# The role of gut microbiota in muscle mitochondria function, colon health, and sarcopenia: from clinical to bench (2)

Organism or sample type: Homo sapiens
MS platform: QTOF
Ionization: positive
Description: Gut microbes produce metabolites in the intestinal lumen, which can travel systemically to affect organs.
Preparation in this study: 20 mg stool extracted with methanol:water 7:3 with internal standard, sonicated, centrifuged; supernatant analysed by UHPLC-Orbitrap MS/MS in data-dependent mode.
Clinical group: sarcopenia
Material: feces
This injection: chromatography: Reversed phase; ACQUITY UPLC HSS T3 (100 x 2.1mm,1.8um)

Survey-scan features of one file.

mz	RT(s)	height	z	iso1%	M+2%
457.3	392	6.1e2	-	-	-
480.2	392	4.4e2	-	-	-
349.2	393	4.1e2	-	-	-
130.2	393	3.8e2	-	-	-
318.3	393	1.1e3	-	-	-
343.1	393	8.8e2	1	38	-
603.3	393	4.2e2	-	-	-
365.2	393	2.9e2	-	-	-
444.2	394	3.7e2	-	-	-
607.3	394	1.0e3	-	-	-
283.2	394	2.7e2	-	-	-
293.2	395	8.0e2	-	-	-
229.2	395	7.1e2	-	-	-
596.3	395	4.2e2	-	-	-
544.3	395	1.6e3	1	30	-
240.2	395	3.7e2	-	-	-
621.3	395	3.5e2	-	-	-
529.9	395	3.1e2	-	-	-
382.2	396	5.2e2	-	-	-
609.3	396	6.8e2	-	-	-
95.1	397	7.2e2	-	-	-
108.0	397	2.9e2	-	-	-
325.2	397	2.6e2	-	-	-
295.2	398	9.0e2	-	-	-
211.2	398	6.5e2	-	-	-
109.1	398	5.0e2	-	-	-
353.2	398	4.2e2	-	-	-
279.1	398	2.9e2	-	-	-
193.2	398	7.2e2	-	-	-
175.1	398	5.1e2	-	-	-
81.1	398	4.6e2	-	-	-
241.2	398	4.2e2	-	-	-
158.0	400	4.0e2	-	-	-
263.2	400	3.8e2	-	-	-
360.2	400	3.0e2	-	-	-
130.2	400	4.1e2	-	-	-
456.4	401	4.6e2	-	-	-
158.2	401	6.8e2	-	-	-
585.3	401	3.2e2	-	-	-
353.2	402	4.3e2	-	-	-
